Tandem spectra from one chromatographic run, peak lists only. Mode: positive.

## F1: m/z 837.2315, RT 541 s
1) [311.261:5]
2) [313.271:4]
3) [339.290:11]
4) [357.068:7]
5) [358.073:4]
6) [359.067:3]
7) [519.442:17]
8) [520.438:6]
9) [521.454:9]
10) [537.444:9]
11) [545.448:8]
12) [547.470:33]
13) [548.473:15]
14) [549.485:41]
15) [550.492:21]
16) [551.495:3]
17) [563.466:9]
18) [563.499:3]
19) [565.486:6]
20) [566.480:3]
21) [573.500:4]
22) [575.501:70]
23) [576.503:39]
24) [577.515:42]
25) [578.525:21]
26) [591.498:6]
27) [593.517:3]
28) [603.531:36]
29) [604.536:21]
30) [652.534:3]
31) [784.691:3]
32) [801.692:31]
33) [802.694:33]
34) [819.701:6]
35) [820.693:7]
36) [837.230:100]

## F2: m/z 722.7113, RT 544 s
1) [59.063:4]
2) [245.190:3]
3) [265.252:2]
4) [423.349:100]
5) [451.378:6]
6) [479.408:2]
7) [575.497:2]
8) [603.534:48]
9) [687.616:19]
10) [705.614:8]
11) [722.711:20]

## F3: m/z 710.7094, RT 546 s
1) [59.061:4]
2) [340.298:3]
3) [341.301:2]
4) [409.369:2]
5) [410.358:4]
6) [411.352:20]
7) [423.358:5]
8) [437.367:5]
9) [439.379:39]
10) [465.392:41]
11) [467.406:21]
12) [491.861:2]
13) [493.422:100]
14) [521.458:44]
15) [549.477:2]
16) [605.546:2]
17) [675.599:11]
18) [675.628:18]
19) [693.617:3]
20) [710.708:43]

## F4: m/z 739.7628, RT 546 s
1) [59.062:10]
2) [88.113:27]
3) [465.407:2]
4) [466.445:4]
5) [487.357:4]
6) [522.518:7]
7) [595.469:3]
8) [634.630:3]
9) [652.663:19]
10) [704.564:5]
11) [704.603:8]
12) [722.658:3]
13) [722.708:19]
14) [737.234:5]
15) [739.760:100]

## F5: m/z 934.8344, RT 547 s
1) [88.113:34]
2) [279.235:10]
3) [339.288:10]
4) [477.398:4]
5) [493.400:10]
6) [575.501:6]
7) [577.519:28]
8) [578.518:5]
9) [589.460:7]
10) [599.493:10]
11) [603.529:58]
12) [604.540:16]
13) [605.542:11]
14) [616.497:5]
15) [617.508:71]
16) [631.569:6]
17) [635.517:41]
18) [643.527:27]
19) [649.514:7]
20) [656.623:6]
21) [733.562:7]
22) [733.602:11]
23) [733.631:5]
24) [749.428:17]
25) [761.626:9]
26) [827.669:14]
27) [876.710:7]
28) [881.774:11]
29) [899.767:100]
30) [917.759:50]
31) [917.824:9]

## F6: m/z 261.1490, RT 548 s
1) [98.976:96]
2) [99.979:24]
3) [140.003:38]
4) [141.007:14]
5) [158.987:100]
6) [159.020:10]
7) [159.033:30]
8) [159.998:45]
9) [160.035:48]
10) [178.095:11]
11) [201.028:17]
12) [201.061:22]
13) [244.113:28]

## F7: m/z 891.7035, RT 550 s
1) [548.469:1]
2) [573.487:7]
3) [574.491:13]
4) [575.502:6]
5) [576.508:10]
6) [601.516:7]
7) [602.521:13]
8) [603.533:2]
9) [604.538:4]
10) [838.735:4]
11) [855.748:1]
12) [856.745:44]
13) [873.780:1]
14) [874.753:6]
15) [891.713:100]

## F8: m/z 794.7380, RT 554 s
1) [88.113:33]
2) [132.138:100]
3) [337.251:6]
4) [494.423:5]
5) [495.444:16]
6) [507.449:7]
7) [519.735:7]
8) [520.429:9]
9) [521.411:21]
10) [521.467:7]
11) [523.489:12]
12) [523.539:19]
13) [535.481:7]
14) [542.484:37]
15) [549.459:11]
16) [549.490:10]
17) [577.491:15]
18) [577.518:24]
19) [578.515:5]
20) [611.480:10]
21) [653.536:48]
22) [696.548:5]
23) [734.533:18]
24) [734.577:18]
25) [735.534:17]
26) [756.592:11]
27) [759.667:28]
28) [777.682:11]
29) [792.077:9]

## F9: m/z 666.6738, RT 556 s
1) [266.288:1]
2) [284.297:2]
3) [298.310:2]
4) [312.327:1]
5) [316.324:1]
6) [339.290:1]
7) [366.320:1]
8) [367.324:2]
9) [368.385:2]
10) [382.407:2]
11) [383.328:11]
12) [384.332:18]
13) [410.384:1]
14) [497.271:1]
15) [551.517:1]
16) [630.651:3]
17) [631.566:5]
18) [648.662:41]
19) [666.665:100]

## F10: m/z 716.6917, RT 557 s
1) [59.063:16]
2) [339.284:1]
3) [367.338:2]
4) [553.435:1]
5) [575.496:11]
6) [601.512:3]
7) [609.276:1]
8) [698.590:2]
9) [699.561:2]
10) [699.595:7]
11) [716.686:100]

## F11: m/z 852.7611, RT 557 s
1) [339.290:1]
2) [535.468:27]
3) [537.491:3]
4) [547.473:4]
5) [549.485:11]
6) [550.488:1]
7) [550.508:1]
8) [551.496:5]
9) [552.471:4]
10) [553.472:4]
11) [561.487:12]
12) [563.498:54]
13) [564.491:2]
14) [565.508:11]
15) [575.496:7]
16) [577.515:21]
17) [578.476:1]
18) [578.522:2]
19) [579.499:6]
20) [581.519:2]
21) [589.518:1]
22) [591.526:4]
23) [592.527:1]
24) [593.510:3]
25) [767.634:1]
26) [817.719:16]
27) [835.735:14]
28) [852.756:100]

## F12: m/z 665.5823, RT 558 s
1) [289.256:1]
2) [341.307:1]
3) [342.292:1]
4) [342.314:1]
5) [365.318:2]
6) [383.329:15]
7) [409.391:1]
8) [440.195:1]
9) [441.210:1]
10) [495.258:1]
11) [496.263:3]
12) [497.271:4]
13) [552.326:2]
14) [553.334:4]
15) [608.399:1]
16) [609.380:1]
17) [609.403:4]
18) [630.533:1]
19) [647.652:2]
20) [648.567:3]
21) [663.463:1]
22) [665.584:100]

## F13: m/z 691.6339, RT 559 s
1) [301.140:33]
2) [409.383:4]
3) [413.265:100]

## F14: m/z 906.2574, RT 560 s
1) [147.065:1]
2) [207.032:1]
3) [221.083:4]
4) [266.999:1]
5) [281.050:5]
6) [295.103:2]
7) [341.017:6]
8) [355.069:15]
9) [369.122:1]
10) [400.986:1]
11) [415.034:1]
12) [429.088:22]
13) [489.057:1]
14) [503.101:2]
15) [577.121:1]
16) [603.534:1]
17) [889.235:2]
18) [906.257:100]

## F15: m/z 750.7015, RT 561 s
1) [88.113:34]
2) [237.224:3]
3) [339.284:5]
4) [340.291:4]
5) [341.295:4]
6) [423.358:3]
7) [449.400:3]
8) [450.400:9]
9) [451.378:74]
10) [453.395:7]
11) [465.395:14]
12) [477.399:3]
13) [479.406:100]
14) [481.419:5]
15) [491.406:8]
16) [493.422:11]
17) [494.491:8]
18) [505.423:8]
19) [507.438:40]
20) [519.437:28]
21) [521.456:5]
22) [522.522:8]
23) [533.455:16]
24) [535.469:15]
25) [547.470:38]
26) [549.482:6]
27) [561.485:13]
28) [563.497:6]
29) [575.501:21]
30) [589.517:4]
31) [603.531:20]
32) [714.638:3]
33) [715.638:85]
34) [732.721:7]
35) [733.640:14]
36) [733.750:3]

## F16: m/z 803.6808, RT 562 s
1) [59.064:5]
2) [184.075:2]
3) [413.265:56]
4) [521.441:1]
5) [702.657:2]
6) [743.447:1]
7) [743.574:2]
8) [743.606:3]
9) [785.752:2]
10) [803.676:100]

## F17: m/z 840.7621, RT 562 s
1) [521.452:5]
2) [523.470:4]
3) [549.486:88]
4) [550.493:2]
5) [551.501:100]
6) [552.507:3]
7) [553.507:3]
8) [566.484:5]
9) [567.488:9]
10) [577.519:4]
11) [578.517:4]
12) [579.526:9]
13) [805.721:14]
14) [823.729:25]
15) [840.758:93]

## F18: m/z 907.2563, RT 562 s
1) [59.063:1]
2) [147.067:1]
3) [207.031:1]
4) [221.084:2]
5) [222.083:1]
6) [281.052:2]
7) [282.055:1]
8) [295.103:1]
9) [341.016:3]
10) [342.017:2]
11) [355.067:7]
12) [356.068:4]
13) [415.031:1]
14) [416.035:1]
15) [429.088:8]
16) [430.090:8]
17) [503.104:1]
18) [504.105:1]
19) [589.517:2]
20) [603.537:2]
21) [819.809:1]
22) [871.762:1]
23) [890.211:1]
24) [904.364:1]
25) [907.257:100]

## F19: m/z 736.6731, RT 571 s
1) [74.098:2]
2) [179.001:3]
3) [184.073:3]
4) [325.272:6]
5) [339.288:10]
6) [367.339:6]
7) [431.276:3]
8) [437.397:17]
9) [451.415:8]
10) [465.426:7]
11) [467.399:2]
12) [491.406:2]
13) [493.419:3]
14) [607.384:2]
15) [701.573:9]
16) [701.638:100]
17) [719.599:2]
18) [719.659:7]
19) [719.713:2]
20) [736.670:56]

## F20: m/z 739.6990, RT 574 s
1) [211.206:3]
2) [285.240:3]
3) [314.273:3]
4) [437.367:4]
5) [438.367:9]
6) [439.361:4]
7) [439.383:10]
8) [440.379:22]
9) [465.392:48]
10) [466.395:83]
11) [467.408:33]
12) [468.409:74]
13) [493.426:32]
14) [494.428:79]
15) [495.440:38]
16) [496.442:100]
17) [521.450:24]
18) [522.456:61]
19) [523.470:25]
20) [524.471:66]
21) [549.476:9]
22) [550.490:40]
23) [551.508:6]
24) [552.504:29]
25) [577.525:6]
26) [578.522:20]
27) [606.547:8]
28) [721.726:5]

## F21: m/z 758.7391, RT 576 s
1) [184.073:27]
2) [236.236:2]
3) [264.269:16]
4) [362.378:2]
5) [369.344:3]
6) [374.376:19]
7) [502.496:11]
8) [722.719:6]
9) [740.725:79]
10) [741.619:2]
11) [756.106:2]
12) [758.728:100]

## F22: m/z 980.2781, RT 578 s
1) [147.065:1]
2) [207.033:1]
3) [221.084:4]
4) [266.997:1]
5) [281.051:9]
6) [295.101:2]
7) [341.017:4]
8) [355.069:9]
9) [369.120:1]
10) [415.038:2]
11) [429.087:13]
12) [503.105:11]
13) [963.243:2]
14) [977.140:1]
15) [980.275:100]

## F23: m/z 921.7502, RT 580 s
1) [575.500:2]
2) [576.502:4]
3) [601.518:2]
4) [602.521:4]
5) [603.532:42]
6) [604.536:79]
7) [605.537:5]
8) [606.545:5]
9) [621.535:2]
10) [622.546:3]
11) [630.555:2]
12) [631.563:2]
13) [632.567:5]
14) [868.781:2]
15) [886.792:37]
16) [904.803:15]
17) [921.760:100]

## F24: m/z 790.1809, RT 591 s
1) [184.071:13]
2) [185.068:3]
3) [237.219:2]
4) [313.274:2]
5) [491.397:9]
6) [491.431:3]
7) [491.504:3]
8) [493.425:11]
9) [495.446:3]
10) [517.413:16]
11) [517.451:4]
12) [519.438:30]
13) [519.464:8]
14) [521.457:100]
15) [523.464:3]
16) [545.443:9]
17) [545.471:3]
18) [547.469:48]
19) [549.466:3]
20) [549.497:10]
21) [573.482:9]
22) [575.489:6]
23) [577.499:3]
24) [601.494:7]
25) [604.510:4]
26) [605.543:3]
27) [649.487:3]
28) [649.529:14]
29) [773.681:4]

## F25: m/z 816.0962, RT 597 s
1) [184.073:5]
2) [233.185:6]
3) [250.247:3]
4) [311.246:2]
5) [493.451:3]
6) [516.503:24]
7) [516.530:5]
8) [517.444:4]
9) [519.443:2]
10) [543.438:6]
11) [545.452:14]
12) [545.478:4]
13) [547.470:100]
14) [549.486:12]
15) [549.522:4]
16) [551.495:5]
17) [571.482:4]
18) [573.480:11]
19) [573.504:4]
20) [575.503:9]
21) [814.142:4]

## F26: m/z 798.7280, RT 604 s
1) [239.231:1]
2) [495.437:1]
3) [496.445:4]
4) [497.447:7]
5) [498.450:8]
6) [499.456:5]
7) [521.458:1]
8) [522.456:3]
9) [522.478:1]
10) [523.464:9]
11) [524.468:14]
12) [525.474:15]
13) [526.481:10]
14) [527.482:5]
15) [550.482:3]
16) [551.494:9]
17) [552.496:14]
18) [553.500:9]
19) [554.511:1]
20) [555.519:1]
21) [578.525:2]
22) [579.525:4]
23) [580.530:6]
24) [581.529:5]
25) [781.720:1]
26) [796.160:1]
27) [798.734:100]

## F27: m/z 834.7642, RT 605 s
1) [509.451:5]
2) [510.463:11]
3) [511.462:10]
4) [523.461:5]
5) [533.454:17]
6) [534.455:49]
7) [535.466:58]
8) [536.477:29]
9) [537.477:34]
10) [546.461:5]
11) [547.468:17]
12) [548.474:27]
13) [549.478:36]
14) [550.489:9]
15) [551.493:10]
16) [560.475:11]
17) [561.485:33]
18) [562.489:66]
19) [563.496:100]
20) [564.505:60]
21) [565.508:79]
22) [574.494:18]
23) [575.493:43]
24) [576.502:41]
25) [577.508:46]
26) [578.511:5]
27) [579.528:7]
28) [588.507:7]
29) [589.511:15]
30) [590.523:17]
31) [591.527:24]
32) [603.532:8]
33) [604.533:13]
34) [605.541:15]
35) [799.705:5]
36) [817.714:22]

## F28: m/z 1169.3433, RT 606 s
1) [59.061:2]
2) [59.071:4]
3) [1086.561:4]
4) [1169.333:100]

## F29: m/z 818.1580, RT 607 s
1) [109.104:2]
2) [285.244:6]
3) [313.269:4]
4) [495.449:11]
5) [519.438:29]
6) [521.458:16]
7) [545.426:3]
8) [545.449:7]
9) [545.470:7]
10) [547.471:47]
11) [547.737:6]
12) [549.483:100]
13) [551.489:3]
14) [551.501:5]
15) [573.486:13]
16) [573.505:2]
17) [573.534:2]
18) [575.501:22]
19) [577.518:13]
20) [577.547:2]
21) [601.504:3]
22) [603.511:8]
23) [801.669:2]
24) [801.696:3]
25) [816.103:3]

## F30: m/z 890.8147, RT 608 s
1) [88.114:34]
2) [577.517:41]
3) [579.533:1]
4) [591.499:3]
5) [603.532:6]
6) [605.547:7]
7) [617.511:1]
8) [873.754:5]
9) [890.806:100]

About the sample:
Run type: pooled QC
Method: positive mode QTOF
Study: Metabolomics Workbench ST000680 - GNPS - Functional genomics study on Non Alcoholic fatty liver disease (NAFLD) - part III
